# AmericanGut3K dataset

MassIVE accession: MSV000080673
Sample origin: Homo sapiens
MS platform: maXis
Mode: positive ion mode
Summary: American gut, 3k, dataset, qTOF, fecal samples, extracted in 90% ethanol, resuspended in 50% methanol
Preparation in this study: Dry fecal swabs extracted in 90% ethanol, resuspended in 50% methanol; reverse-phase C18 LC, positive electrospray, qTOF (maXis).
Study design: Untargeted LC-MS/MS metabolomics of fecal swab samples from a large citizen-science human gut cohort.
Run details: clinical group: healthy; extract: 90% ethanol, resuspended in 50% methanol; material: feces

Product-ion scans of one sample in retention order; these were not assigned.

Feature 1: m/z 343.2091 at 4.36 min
[77.0074,96]
[133.0933,73]
[155.0827,82]
[171.0103,76]
[195.1373,60]
[230.0872,73]
[283.1529,85]
[283.1954,107]
[323.0903,82]
[343.2066,1000]

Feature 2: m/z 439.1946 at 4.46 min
[93.0722,38]
[119.0869,49]
[149.1302,35]
[177.1295,69]
[319.1521,79]
[379.1739,232]
[380.1805,49]
[437.1853,55]
[437.2594,47]
[439.1967,1000]

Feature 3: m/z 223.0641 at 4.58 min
[119.0487,295]
[133.1037,227]
[160.0850,432]
[191.0026,716]
[196.9782,205]
[208.0365,250]
[209.0098,1000]
[212.9462,341]
[219.0421,386]
[223.0609,886]

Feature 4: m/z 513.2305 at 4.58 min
[131.0730,132]
[133.1011,155]
[191.1416,125]
[331.1628,155]
[394.1921,132]
[453.2108,132]
[511.2160,152]
[511.2591,128]
[511.2917,176]
[513.2260,1000]

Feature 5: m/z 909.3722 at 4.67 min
[180.1111,113]
[303.1697,140]
[321.7101,113]
[352.9525,133]
[429.1286,147]
[476.2958,123]
[905.4280,217]
[906.4622,173]
[907.3725,127]
[909.3683,1000]

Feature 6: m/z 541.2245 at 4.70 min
[177.1141,130]
[213.1650,127]
[218.7500,149]
[219.1346,154]
[221.1384,197]
[241.1150,132]
[421.1817,269]
[539.2081,130]
[539.2870,139]
[541.2257,1000]

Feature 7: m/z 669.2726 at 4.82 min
[153.0728,124]
[175.0031,104]
[211.1592,160]
[369.1638,131]
[383.1738,109]
[391.2102,153]
[549.2469,107]
[609.2645,126]
[610.2553,117]
[669.2728,1000]

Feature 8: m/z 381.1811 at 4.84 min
[121.1013,273]
[161.1309,186]
[179.1470,190]
[261.1447,584]
[321.1661,1000]
[344.2596,199]
[361.2876,346]
[365.3080,255]
[379.1877,411]
[379.2968,511]

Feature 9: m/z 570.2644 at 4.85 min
[113.0945,124]
[121.0981,146]
[131.0669,136]
[221.1417,148]
[265.1583,158]
[447.1961,155]
[543.3498,121]
[545.2205,130]
[567.2277,124]
[570.2709,1000]

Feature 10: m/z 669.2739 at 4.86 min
[87.0462,98]
[169.0972,79]
[289.1729,137]
[491.2255,79]
[549.2253,145]
[550.2371,100]
[609.2503,312]
[611.1021,90]
[667.4023,86]
[669.2737,1000]

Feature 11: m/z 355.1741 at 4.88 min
[117.9853,78]
[167.1311,72]
[171.0097,188]
[183.1335,70]
[185.0295,78]
[198.9890,68]
[303.2355,76]
[337.2181,148]
[339.1925,70]
[355.1708,1000]

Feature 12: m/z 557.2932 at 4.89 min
[87.0465,54]
[144.0796,74]
[165.1212,46]
[176.1056,46]
[233.1548,101]
[243.1033,48]
[370.2004,47]
[547.3514,51]
[555.2473,112]
[557.2960,1000]

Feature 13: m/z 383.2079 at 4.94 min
[121.1053,90]
[145.1027,117]
[185.1345,94]
[203.1419,158]
[261.1544,120]
[263.1709,94]
[321.1682,205]
[322.1847,80]
[381.1905,1000]
[383.2027,158]

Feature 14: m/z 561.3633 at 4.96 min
[121.1010,100]
[133.0851,98]
[180.1048,102]
[192.0975,74]
[216.0993,76]
[247.1632,111]
[427.2199,87]
[524.3408,76]
[559.3057,128]
[561.3620,1000]

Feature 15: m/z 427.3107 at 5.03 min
[89.0606,16]
[127.1125,25]
[133.0863,14]
[171.1383,1000]
[172.1417,124]
[173.1413,12]
[409.2795,139]
[410.2819,43]
[425.2130,30]
[427.3076,26]

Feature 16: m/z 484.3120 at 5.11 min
[103.0388,26]
[161.1342,25]
[171.1390,1000]
[172.1407,111]
[303.1662,36]
[449.2710,43]
[467.2888,38]
[468.2852,43]
[481.2075,48]
[484.3092,249]

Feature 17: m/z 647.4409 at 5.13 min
[89.0600,45]
[133.0867,88]
[171.1384,1000]
[172.1415,95]
[177.1135,32]
[303.2169,16]
[629.4114,208]
[630.4127,65]
[631.4201,17]
[647.4409,337]

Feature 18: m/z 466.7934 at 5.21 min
[89.0608,130]
[147.1145,100]
[166.0932,106]
[171.1384,1000]
[172.1420,134]
[177.1129,160]
[221.1404,102]
[391.1445,164]
[407.2056,149]
[414.1667,100]

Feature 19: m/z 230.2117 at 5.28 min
[81.0656,50]
[86.0636,66]
[165.0244,64]
[170.1577,41]
[184.2043,100]
[187.1155,41]
[202.2188,407]
[203.2161,61]
[212.2021,239]
[230.2132,1000]

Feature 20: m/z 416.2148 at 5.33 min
[103.0524,71]
[107.0872,42]
[111.0421,57]
[119.0861,1000]
[120.0902,144]
[129.0541,34]
[135.0803,193]
[136.0839,35]
[355.1279,38]
[389.1826,34]

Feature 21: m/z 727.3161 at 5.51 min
[225.1597,142]
[285.1869,98]
[607.2938,77]
[667.2943,151]
[668.2999,103]
[723.4183,84]
[724.3254,71]
[724.4034,79]
[725.3352,471]
[727.3192,1000]

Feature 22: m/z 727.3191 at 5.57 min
[169.1024,81]
[225.1634,108]
[425.2293,90]
[605.2895,174]
[607.2654,87]
[665.3138,272]
[667.2977,165]
[668.2910,118]
[725.3370,657]
[727.3192,1000]

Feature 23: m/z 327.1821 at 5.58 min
[91.0513,175]
[121.1028,149]
[139.1120,169]
[191.1818,136]
[207.1751,208]
[267.1944,169]
[303.1679,140]
[325.1660,175]
[325.2100,140]
[327.1852,1000]

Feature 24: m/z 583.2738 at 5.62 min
[201.1669,124]
[202.1666,106]
[403.2124,100]
[461.2496,118]
[464.2303,108]
[521.2719,162]
[523.2565,278]
[524.2610,97]
[581.2939,1000]
[583.2760,730]

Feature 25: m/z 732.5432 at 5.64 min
[117.0883,371]
[133.0881,287]
[177.1119,283]
[231.1421,271]
[233.1789,371]
[297.1811,295]
[417.2271,247]
[419.1873,243]
[657.3092,283]
[732.5514,1000]

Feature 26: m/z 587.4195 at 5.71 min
[89.0603,40]
[133.0871,66]
[177.1122,29]
[199.1697,1000]
[200.1726,122]
[331.2462,20]
[569.3893,249]
[570.3906,61]
[584.2769,54]
[587.4186,197]

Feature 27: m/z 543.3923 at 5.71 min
[89.0604,41]
[133.0855,49]
[177.1143,11]
[199.1698,1000]
[200.1733,127]
[201.1772,11]
[525.3639,183]
[526.3694,55]
[543.3947,76]

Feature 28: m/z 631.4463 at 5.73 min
[89.0600,52]
[133.0858,72]
[177.1113,24]
[199.1698,1000]
[200.1727,142]
[201.1755,16]
[613.4147,140]
[614.4202,48]
[615.4210,19]
[631.4464,176]

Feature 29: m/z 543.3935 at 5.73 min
[89.0606,36]
[133.0871,45]
[177.1115,25]
[199.1697,1000]
[200.1734,109]
[201.1746,17]
[525.3629,169]
[526.3668,56]
[543.3967,83]

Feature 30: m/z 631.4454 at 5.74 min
[89.0594,51]
[133.0858,65]
[177.1111,29]
[199.1696,1000]
[200.1735,119]
[463.2520,13]
[613.4180,103]
[614.4204,46]
[615.4260,11]
[631.4435,151]

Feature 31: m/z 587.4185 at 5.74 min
[89.0604,52]
[133.0856,45]
[177.1120,24]
[199.1699,1000]
[200.1731,134]
[221.1367,14]
[569.3920,135]
[570.3976,36]
[584.2738,17]
[587.4220,102]

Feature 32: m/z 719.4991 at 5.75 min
[89.0591,106]
[133.0873,74]
[177.1115,33]
[199.1700,1000]
[200.1720,140]
[201.1664,15]
[551.3055,17]
[701.4704,81]
[702.4694,18]
[719.4962,209]

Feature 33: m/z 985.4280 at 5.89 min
[182.1023,65]
[683.3282,71]
[685.3242,67]
[743.3572,92]
[866.4017,66]
[923.4218,71]
[924.4355,67]
[925.3999,216]
[983.4457,435]
[985.4288,1000]

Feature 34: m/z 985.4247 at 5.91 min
[167.0845,103]
[624.3041,86]
[805.3657,82]
[863.4164,77]
[923.4052,86]
[925.4399,110]
[981.4450,81]
[982.4416,91]
[983.4371,484]
[985.4312,1000]

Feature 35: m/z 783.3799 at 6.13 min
[481.2921,97]
[541.3124,81]
[543.2964,112]
[603.3171,123]
[663.3389,111]
[721.3724,251]
[723.3629,251]
[780.3718,83]
[781.3993,994]
[783.3821,1000]

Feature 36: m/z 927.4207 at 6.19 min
[291.2356,37]
[305.2276,50]
[807.3799,61]
[867.4037,137]
[868.4069,63]
[923.4725,37]
[923.5762,58]
[925.4385,337]
[925.5543,119]
[927.4233,1000]

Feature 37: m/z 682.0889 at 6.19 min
[89.0611,851]
[133.0856,1000]
[177.1119,569]
[188.1031,308]
[247.2064,295]
[678.9479,299]
[679.4387,339]
[680.0966,421]
[680.4393,758]
[682.0850,663]

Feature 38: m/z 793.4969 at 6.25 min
[87.0456,99]
[89.0606,236]
[133.0865,382]
[177.1126,287]
[221.1392,180]
[247.2062,133]
[265.1660,97]
[291.2312,135]
[790.9986,1000]
[791.5000,917]

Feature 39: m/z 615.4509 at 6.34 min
[89.0604,61]
[133.0867,86]
[177.1122,45]
[221.1385,25]
[227.2009,1000]
[228.2044,165]
[229.2058,18]
[597.4207,196]
[598.4251,65]
[615.4513,201]

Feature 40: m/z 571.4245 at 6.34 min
[89.0602,58]
[133.0858,52]
[177.1127,37]
[221.1386,16]
[227.2011,1000]
[228.2049,164]
[229.2067,17]
[553.3957,142]
[554.3971,50]
[571.4257,90]

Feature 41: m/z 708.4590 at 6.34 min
[89.0603,30]
[133.0855,48]
[177.1130,35]
[199.1254,23]
[291.2315,23]
[507.2782,32]
[705.4220,45]
[705.9250,42]
[706.4305,25]
[708.4590,1000]

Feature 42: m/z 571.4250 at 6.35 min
[89.0603,44]
[133.0866,57]
[177.1127,29]
[221.1388,13]
[227.2011,1000]
[228.2049,166]
[229.2067,17]
[553.3959,155]
[554.4005,52]
[571.4258,96]

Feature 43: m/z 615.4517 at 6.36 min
[89.0606,52]
[133.0866,67]
[177.1124,41]
[227.2013,1000]
[228.2046,172]
[229.2077,21]
[553.3947,15]
[597.4218,145]
[598.4236,45]
[615.4514,154]

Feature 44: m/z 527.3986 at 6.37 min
[89.0601,34]
[133.0861,54]
[177.1130,28]
[227.2011,1000]
[228.2048,169]
[229.2067,20]
[509.3689,193]
[510.3734,56]
[527.3972,54]

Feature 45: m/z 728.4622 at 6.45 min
[133.0865,51]
[485.2854,61]
[545.3107,59]
[605.3293,51]
[641.3455,41]
[665.3519,114]
[666.3609,45]
[725.3738,581]
[726.3792,278]
[728.4636,1000]

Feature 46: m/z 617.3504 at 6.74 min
[89.0612,137]
[133.0871,151]
[245.9371,115]
[246.9207,85]
[247.9348,102]
[351.9619,82]
[393.9702,91]
[475.9997,125]
[540.0077,244]
[617.3531,1000]

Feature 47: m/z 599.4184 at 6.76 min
[89.0601,37]
[105.0716,28]
[133.0889,32]
[177.1101,23]
[227.2005,1000]
[228.2047,140]
[229.2061,27]
[255.2331,27]
[597.3611,25]
[599.4219,189]

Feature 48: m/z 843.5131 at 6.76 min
[659.3737,62]
[719.3967,63]
[720.3928,57]
[779.4190,115]
[839.4431,345]
[839.5723,52]
[840.4484,292]
[840.5632,64]
[841.4593,137]
[843.5112,1000]

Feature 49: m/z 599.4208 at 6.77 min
[89.0587,43]
[105.0698,27]
[133.0890,27]
[177.1143,28]
[227.2012,1000]
[228.2043,160]
[229.2054,25]
[255.2306,23]
[597.3710,24]
[599.4212,161]

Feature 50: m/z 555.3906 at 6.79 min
[95.0859,27]
[133.0857,26]
[227.2007,1000]
[228.2041,147]
[255.2317,44]
[257.2247,42]
[493.3134,23]
[499.3188,19]
[553.3308,46]
[555.3947,120]

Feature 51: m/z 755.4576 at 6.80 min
[453.3035,58]
[513.3182,77]
[573.3347,68]
[633.3609,150]
[693.3789,246]
[694.3879,64]
[751.5043,49]
[752.4372,61]
[753.4034,936]
[755.4575,1000]

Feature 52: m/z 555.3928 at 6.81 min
[81.0709,33]
[133.0856,40]
[227.2008,1000]
[228.2053,101]
[255.2347,87]
[257.2269,87]
[493.3082,35]
[509.3672,49]
[553.3376,114]
[555.3869,99]

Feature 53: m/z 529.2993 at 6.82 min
[89.0586,55]
[227.2018,35]
[255.2305,318]
[275.1078,62]
[303.0977,36]
[457.2802,184]
[526.3561,110]
[526.8591,41]
[527.4032,39]
[529.3011,1000]

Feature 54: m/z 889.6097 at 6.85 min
[89.0601,91]
[133.0891,58]
[177.1156,36]
[255.2322,1000]
[256.2339,171]
[387.3045,33]
[885.5537,54]
[886.5594,62]
[887.5540,76]
[889.6085,213]

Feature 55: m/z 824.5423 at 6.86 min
[255.2321,31]
[256.2358,23]
[595.3267,19]
[820.5949,27]
[821.5793,14]
[824.5421,1000]

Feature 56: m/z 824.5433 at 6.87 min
[255.2320,29]
[256.2357,16]
[595.3309,18]
[820.5942,19]
[824.5435,1000]

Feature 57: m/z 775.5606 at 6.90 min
[89.0608,75]
[133.0864,57]
[177.1132,27]
[255.2324,1000]
[256.2363,167]
[257.2378,20]
[551.3063,20]
[757.5323,62]
[758.5356,24]
[775.5629,209]

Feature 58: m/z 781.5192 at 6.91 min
[779.5132,1000]
[781.5184,111]

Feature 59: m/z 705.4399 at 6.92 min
[87.0427,13]
[184.0768,14]
[255.2287,22]
[256.2365,19]
[451.2142,12]
[477.2328,15]
[647.4316,42]
[648.4354,16]
[702.4854,19]
[705.4402,1000]

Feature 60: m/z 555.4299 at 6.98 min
[89.0610,30]
[133.0866,34]
[177.1116,14]
[255.2325,1000]
[256.2360,183]
[257.2385,15]
[537.4006,158]
[538.4048,40]
[555.4325,64]

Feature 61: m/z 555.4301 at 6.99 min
[89.0601,33]
[133.0866,35]
[177.1129,17]
[255.2323,1000]
[256.2361,191]
[257.2397,21]
[537.3995,160]
[538.4044,50]
[539.4062,11]
[555.4287,70]

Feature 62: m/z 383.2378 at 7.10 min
[107.0517,151]
[111.0756,202]
[149.1004,136]
[151.1109,177]
[165.0897,227]
[241.1988,202]
[277.1194,187]
[381.2064,182]
[381.2611,217]
[383.2400,1000]

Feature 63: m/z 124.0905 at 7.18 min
[107.0699,74]
[124.0870,1000]

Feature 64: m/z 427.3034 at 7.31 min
[95.0835,84]
[149.1196,111]
[163.1502,120]
[165.0937,225]
[166.1049,102]
[221.1456,102]
[299.1901,84]
[307.2650,204]
[425.2787,96]
[427.3033,1000]

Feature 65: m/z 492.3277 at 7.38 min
[95.0853,53]
[111.1193,67]
[133.0881,79]
[177.1087,56]
[239.2359,76]
[255.2350,102]
[283.2631,1000]
[284.2679,163]
[285.2642,50]
[490.3989,66]

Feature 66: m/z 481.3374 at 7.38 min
[89.0597,168]
[133.0854,255]
[155.1008,71]
[168.1115,40]
[177.1127,169]
[199.1218,40]
[221.1402,76]
[243.1529,50]
[283.2635,1000]
[284.2663,292]

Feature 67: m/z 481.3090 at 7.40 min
[89.0602,190]
[133.0871,199]
[177.1121,108]
[221.1385,30]
[239.2388,42]
[265.1642,25]
[283.2636,691]
[284.2675,188]
[285.2738,28]
[481.3072,1000]

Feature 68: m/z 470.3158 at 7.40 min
[83.0856,61]
[95.0841,47]
[109.1041,82]
[122.0692,40]
[133.0851,70]
[177.1112,58]
[239.2389,120]
[283.2630,1000]
[284.2659,192]
[470.3095,134]

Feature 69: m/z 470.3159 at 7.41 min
[89.0603,102]
[133.0869,123]
[166.0207,46]
[239.2377,100]
[283.2617,1000]
[284.2678,212]
[397.2600,49]
[415.3392,55]
[419.2178,49]
[470.3203,182]

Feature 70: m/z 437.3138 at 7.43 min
[89.0593,302]
[95.0877,73]
[98.9842,319]
[133.0857,335]
[177.1146,119]
[239.2414,78]
[283.2626,1000]
[284.2670,267]
[377.2686,183]
[435.3148,84]

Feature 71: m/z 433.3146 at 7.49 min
[98.9850,201]
[123.1180,53]
[235.2433,53]
[240.1035,47]
[255.2316,1000]
[256.2335,298]
[283.2680,49]
[295.2670,50]
[355.2668,65]
[377.2658,58]

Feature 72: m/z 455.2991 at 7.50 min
[87.0476,85]
[109.1031,90]
[162.1360,58]
[311.2121,60]
[313.2734,73]
[334.2860,58]
[417.1353,58]
[452.5201,60]
[453.3182,103]
[455.3005,1000]

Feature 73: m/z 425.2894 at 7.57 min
[97.0628,107]
[165.0862,318]
[198.0618,104]
[203.1433,91]
[205.1180,94]
[219.2097,94]
[283.2698,140]
[309.2699,162]
[375.3738,127]
[425.2909,1000]

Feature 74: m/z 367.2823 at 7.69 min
[95.0824,69]
[145.1004,77]
[149.1333,60]
[189.0443,57]
[223.1165,62]
[307.2992,67]
[308.2624,62]
[352.3272,60]
[364.2453,96]
[367.2783,1000]

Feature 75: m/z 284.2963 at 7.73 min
[81.0726,647]
[83.0865,687]
[112.1202,608]
[121.0984,687]
[125.0985,746]
[133.0923,922]
[153.1295,1000]
[185.1486,667]
[215.1844,628]
[265.2502,687]

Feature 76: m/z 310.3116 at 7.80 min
[111.0833,91]
[137.0951,57]
[184.2024,60]
[198.1849,66]
[204.1797,79]
[268.2902,148]
[269.3022,63]
[284.9799,97]
[290.8485,136]
[310.3158,1000]

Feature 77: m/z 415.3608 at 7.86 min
[95.0852,57]
[111.1180,72]
[123.0791,68]
[151.0765,1000]
[152.0796,102]
[163.0771,48]
[177.0898,108]
[191.1085,180]
[192.1066,49]
[205.1235,68]

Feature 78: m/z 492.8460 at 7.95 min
[89.0595,100]
[133.0881,135]
[155.1006,54]
[177.1109,81]
[221.1433,61]
[253.2045,44]
[267.2697,74]
[311.2951,1000]
[312.2944,102]
[484.8617,43]

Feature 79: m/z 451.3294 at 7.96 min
[83.0843,79]
[89.0600,239]
[98.9843,72]
[133.0855,215]
[177.1148,134]
[183.1737,85]
[311.2957,1000]
[312.2997,294]
[313.3047,99]
[449.3328,62]

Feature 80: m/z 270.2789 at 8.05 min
[84.0857,58]
[98.1035,62]
[109.1025,65]
[238.1247,63]
[239.1181,52]
[270.2818,1000]

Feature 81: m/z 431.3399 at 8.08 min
[121.0976,84]
[145.1056,77]
[151.0753,75]
[165.0933,73]
[166.0850,75]
[259.1795,82]
[283.2671,132]
[311.2945,1000]
[312.2960,243]
[429.3045,77]

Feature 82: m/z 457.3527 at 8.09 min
[114.0941,83]
[146.0922,60]
[309.2822,93]
[311.2972,1000]
[312.3006,165]
[377.2132,64]
[401.1732,62]
[454.3488,68]
[455.3710,68]
[457.3586,650]

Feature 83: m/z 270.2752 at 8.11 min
[111.1158,941]
[163.0882,882]
[185.8391,588]
[251.1952,1000]

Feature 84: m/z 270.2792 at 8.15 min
[98.9842,20]
[99.0817,28]
[111.1209,17]
[164.9930,28]
[169.9712,22]
[194.0781,18]
[252.2635,20]
[270.2810,1000]

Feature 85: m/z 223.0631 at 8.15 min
[137.9659,247]
[156.9837,548]
[159.9500,237]
[200.9713,215]
[208.0417,376]
[209.0164,172]
[223.0660,1000]

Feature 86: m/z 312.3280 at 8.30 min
[93.0414,21]
[101.0619,22]
[139.1162,29]
[156.0691,26]
[157.1211,18]
[159.1138,21]
[201.1622,26]
[228.1504,23]
[272.2884,29]
[312.3265,1000]

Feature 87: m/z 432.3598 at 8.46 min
[98.9847,425]
[151.0755,104]
[164.0845,155]
[189.0891,60]
[191.1073,1000]
[192.1069,48]
[203.1057,67]
[283.2632,56]
[414.3500,148]
[432.3589,865]

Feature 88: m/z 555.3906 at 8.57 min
[117.0891,56]
[175.1499,52]
[227.1982,64]
[279.2312,63]
[317.3169,56]
[445.7980,52]
[493.3867,48]
[552.5026,47]
[553.4124,165]
[555.3875,1000]

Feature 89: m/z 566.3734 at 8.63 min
[122.0066,128]
[199.1318,214]
[227.2023,402]
[228.2109,125]
[255.2358,206]
[282.2816,397]
[309.2736,259]
[310.3110,170]
[311.2959,222]
[566.3723,1000]

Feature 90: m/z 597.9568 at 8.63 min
[81.0327,1000]
[101.0940,295]
[115.1140,834]
[117.0927,629]
[173.1550,910]
[185.1335,475]
[206.1385,259]
[214.1553,662]
[272.1935,356]
[417.3722,439]

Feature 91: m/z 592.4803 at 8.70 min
[171.1409,103]
[199.1688,948]
[200.1718,96]
[227.2017,1000]
[228.2033,179]
[255.2370,65]
[310.3075,57]
[311.2919,89]
[575.4442,79]
[592.4838,306]

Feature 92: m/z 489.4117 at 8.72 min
[129.0568,96]
[133.1005,94]
[203.1804,99]
[269.7989,117]
[311.2963,208]
[339.3270,1000]
[340.3383,164]
[487.3315,231]
[487.3768,155]
[489.4113,114]

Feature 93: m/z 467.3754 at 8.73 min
[97.1046,101]
[119.0862,88]
[149.1329,119]
[205.1642,91]
[227.1818,88]
[227.2056,119]
[270.3078,104]
[366.3344,98]
[464.3016,91]
[467.3744,1000]

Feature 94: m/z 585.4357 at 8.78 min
[81.0707,40]
[117.0561,42]
[117.0917,65]
[262.1779,42]
[303.3063,51]
[345.3623,77]
[540.2642,56]
[582.3717,40]
[582.5880,47]
[585.4354,1000]

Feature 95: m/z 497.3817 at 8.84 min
[98.9851,937]
[173.0216,77]
[183.1770,46]
[267.1721,84]
[435.3568,81]
[439.3863,48]
[457.3300,48]
[494.5647,575]
[495.5736,250]
[497.3806,1000]

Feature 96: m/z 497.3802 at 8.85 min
[98.9845,1000]
[107.0891,33]
[167.1798,33]
[267.1741,167]
[435.3561,69]
[436.3770,52]
[457.3407,160]
[494.5638,571]
[495.5677,269]
[497.3788,332]

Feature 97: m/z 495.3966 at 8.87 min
[80.9754,44]
[98.9840,1000]
[147.1266,44]
[207.1149,46]
[214.1229,42]
[267.1783,167]
[270.3116,64]
[298.1418,42]
[373.3852,40]
[435.3585,140]

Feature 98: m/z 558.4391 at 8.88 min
[115.0750,88]
[117.0882,115]
[124.0875,1000]
[125.0869,111]
[146.1091,81]
[217.9155,90]
[257.2579,78]
[302.2135,106]
[515.3249,88]
[556.4329,207]

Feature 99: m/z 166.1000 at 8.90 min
[80.9467,41]
[84.0438,71]
[109.0639,41]
[124.0874,310]
[125.0736,112]
[125.0913,102]
[142.9716,44]
[148.0876,112]
[166.0976,1000]

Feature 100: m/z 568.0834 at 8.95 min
[99.0809,120]
[117.0906,778]
[157.1288,125]
[175.1326,1000]
[176.1345,123]
[233.1738,219]
[281.2957,144]
[282.2780,167]
[283.2597,120]
[310.3119,353]

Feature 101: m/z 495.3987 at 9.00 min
[87.0457,63]
[98.9852,1000]
[116.9929,45]
[124.0960,40]
[267.1732,318]
[435.3669,266]
[457.3470,105]
[479.4803,42]
[493.2352,47]
[495.3956,151]

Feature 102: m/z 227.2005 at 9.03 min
[95.0524,59]
[141.9636,59]
[152.0610,54]
[157.0278,70]
[185.0954,72]
[191.1732,64]
[201.8694,51]
[209.1944,78]
[227.2026,1000]

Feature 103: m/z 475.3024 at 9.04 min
[98.9843,1000]
[251.0460,54]
[267.1722,144]
[268.1761,42]
[307.1090,51]
[363.1744,100]
[419.2323,31]
[435.3630,164]
[473.3062,23]
[475.2974,71]

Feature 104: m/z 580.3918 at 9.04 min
[215.1424,158]
[227.2031,151]
[233.2283,223]
[255.2334,445]
[280.2473,154]
[284.2893,154]
[299.3047,212]
[359.2696,182]
[561.4798,171]
[580.3879,1000]

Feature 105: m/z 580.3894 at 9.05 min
[98.9829,125]
[175.1345,122]
[227.1990,141]
[255.2190,125]
[281.3049,139]
[282.2866,169]
[561.5142,132]
[578.4116,127]
[578.4896,108]
[580.3869,1000]

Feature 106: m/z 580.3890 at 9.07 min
[81.0371,69]
[227.1999,124]
[228.2034,82]
[255.2363,106]
[282.2791,213]
[324.2909,148]
[341.3224,70]
[562.5738,72]
[563.4830,87]
[580.3921,1000]

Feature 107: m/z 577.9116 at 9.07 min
[117.0895,1000]
[157.1038,614]
[175.1372,466]
[227.1992,568]
[255.2310,761]
[256.2390,602]
[282.2769,932]
[324.2886,716]
[575.3743,602]
[576.3829,523]

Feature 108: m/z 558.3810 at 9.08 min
[87.0493,93]
[98.9822,130]
[124.0879,907]
[126.0671,189]
[155.1490,87]
[227.1960,99]
[389.0999,87]
[555.3862,87]
[555.9026,89]
[558.3762,1000]

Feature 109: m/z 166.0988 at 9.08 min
[83.0625,37]
[124.0877,854]
[125.0824,57]
[166.0974,1000]

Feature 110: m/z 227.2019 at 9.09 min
[85.0678,68]
[111.0824,114]
[121.0677,94]
[126.0538,153]
[155.1088,68]
[227.1981,1000]

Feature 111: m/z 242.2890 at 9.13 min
[85.1043,109]
[202.1012,59]
[242.2851,1000]

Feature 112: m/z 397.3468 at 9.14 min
[95.0870,191]
[97.0669,342]
[109.0620,188]
[123.0772,91]
[125.1309,68]
[221.1226,94]
[256.2069,91]
[295.2394,117]
[299.2402,71]
[397.3503,1000]

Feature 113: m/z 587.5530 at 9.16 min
[99.0827,151]
[117.0922,559]
[146.1128,219]
[152.1100,106]
[175.1333,554]
[233.1736,186]
[245.2205,98]
[585.4389,136]
[585.4949,101]
[587.5544,1000]

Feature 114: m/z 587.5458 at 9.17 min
[101.1000,66]
[117.0929,312]
[146.1121,164]
[157.1212,81]
[175.1298,242]
[233.1749,129]
[584.4672,93]
[585.4135,98]
[585.4656,91]
[587.5499,1000]

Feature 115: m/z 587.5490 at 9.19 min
[117.0936,293]
[146.1129,109]
[175.1339,139]
[176.1360,67]
[195.1492,83]
[233.1762,76]
[234.1745,69]
[584.4583,425]
[585.4454,112]
[587.5471,1000]

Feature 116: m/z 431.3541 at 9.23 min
[98.9846,1000]
[116.9960,63]
[137.0580,56]
[151.0754,135]
[165.0899,124]
[167.0690,124]
[189.0910,53]
[221.1198,54]
[429.3740,131]
[431.3558,555]

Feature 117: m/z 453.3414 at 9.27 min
[98.9841,191]
[177.1068,135]
[187.0378,1000]
[188.0408,92]
[215.1187,72]
[267.1850,175]
[284.2922,96]
[354.1962,143]
[450.7487,108]
[451.4114,295]

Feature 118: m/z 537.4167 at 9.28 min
[101.0724,303]
[102.0712,96]
[273.1592,82]
[282.2765,270]
[283.2809,103]
[381.1869,69]
[522.4917,71]
[534.4949,121]
[535.5289,109]
[537.4131,1000]
